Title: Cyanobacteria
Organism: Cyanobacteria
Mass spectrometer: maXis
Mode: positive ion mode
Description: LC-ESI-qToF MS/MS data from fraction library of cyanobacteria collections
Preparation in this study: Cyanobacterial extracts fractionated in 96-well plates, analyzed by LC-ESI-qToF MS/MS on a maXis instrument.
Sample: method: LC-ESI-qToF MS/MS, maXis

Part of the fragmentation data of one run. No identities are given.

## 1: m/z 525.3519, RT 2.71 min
179.175; 58
212.096; 100
236.862; 75
270.946; 75
281.239; 90
295.081; 75
332.950; 73
337.110; 62
348.866; 70
387.863; 63
399.172; 70
432.865; 67
465.753; 82
483.265; 73
483.869; 63
498.502; 60
504.303; 62
505.032; 72
521.964; 92
522.664; 63
523.206; 67

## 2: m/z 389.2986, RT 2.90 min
149.022; 100
167.029; 37
168.036; 40
176.977; 31
177.112; 39
186.013; 34
198.040; 35
209.081; 31
251.141; 47
271.198; 31
288.869; 36
296.937; 31
299.111; 37
302.933; 34
311.872; 32
325.024; 37
325.150; 36
326.979; 31
332.050; 28
333.285; 29
336.288; 32
343.191; 31
349.022; 44
349.052; 37
371.224; 33
372.990; 35
387.032; 37
387.180; 37
387.230; 29

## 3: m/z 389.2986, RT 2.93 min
121.030; 47
135.115; 50
147.081; 37
149.024; 100
179.959; 43
189.873; 45
191.104; 46
202.110; 42
214.995; 52
249.916; 46
252.050; 44
266.045; 52
276.927; 40
277.928; 46
301.214; 42
303.186; 49
333.277; 35
335.213; 50
344.036; 50
346.006; 56
366.862; 38
371.238; 51
387.212; 44

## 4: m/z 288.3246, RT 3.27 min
102.092; 54
104.974; 60
120.099; 51
140.104; 51
143.083; 43
144.105; 100
146.122; 46
157.184; 40
159.114; 56
160.131; 90
176.892; 43
187.109; 45
201.073; 54
220.934; 37
229.943; 57
246.933; 44
268.260; 63
272.123; 44
273.215; 70
286.307; 96

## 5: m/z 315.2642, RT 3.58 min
161.090; 27
202.974; 21
214.921; 21
232.752; 26
239.151; 16
240.925; 21
250.255; 32
276.904; 26
288.142; 26
312.258; 20
313.145; 25
313.213; 100

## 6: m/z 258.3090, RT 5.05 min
97.905; 80
133.098; 68
150.954; 77
165.163; 79
176.909; 71
179.073; 93
184.125; 77
201.024; 98
219.094; 88
236.944; 77
239.151; 100
256.263; 43
256.303; 63

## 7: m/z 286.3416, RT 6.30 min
116.104; 29
117.093; 27
121.966; 30
128.109; 29
133.082; 39
144.100; 29
159.138; 35
177.883; 27
180.865; 30
188.914; 31
201.152; 36
204.983; 31
211.979; 37
215.202; 31
219.090; 42
220.932; 33
227.211; 35
238.946; 27
240.095; 29
240.231; 36
246.902; 29
268.297; 23
269.046; 27
273.961; 30
274.159; 47
284.167; 26
284.254; 21
284.295; 29
284.335; 100

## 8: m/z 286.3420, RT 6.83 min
111.122; 40
117.090; 27
128.952; 29
133.089; 34
133.105; 29
136.051; 28
145.969; 31
153.121; 28
167.000; 33
217.070; 28
220.931; 35
222.083; 43
222.998; 26
227.979; 37
233.109; 28
235.882; 45
243.141; 32
247.032; 30
251.216; 28
268.294; 26
284.329; 100

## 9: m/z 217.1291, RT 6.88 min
125.028; 54
160.008; 49
183.074; 78
187.999; 59
199.945; 52
201.109; 68
213.084; 52
215.084; 100

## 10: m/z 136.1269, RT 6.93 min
98.096; 75
98.110; 49
117.962; 37
120.079; 88
121.042; 37
121.088; 100
134.070; 50

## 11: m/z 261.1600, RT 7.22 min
130.083; 41
145.067; 32
145.103; 35
192.998; 35
202.124; 30
215.981; 33
219.100; 100
220.940; 37
222.078; 43
243.163; 41
256.961; 36
259.081; 95
259.118; 34
259.278; 75

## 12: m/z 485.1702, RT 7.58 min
133.086; 75
158.966; 91
198.109; 91
207.022; 75
226.957; 65
234.869; 84
259.054; 65
264.971; 76
292.035; 67
311.256; 73
391.921; 78
395.170; 95
443.223; 75
443.655; 65
470.294; 80
475.084; 82
482.279; 100
482.324; 84
482.528; 62
483.534; 51
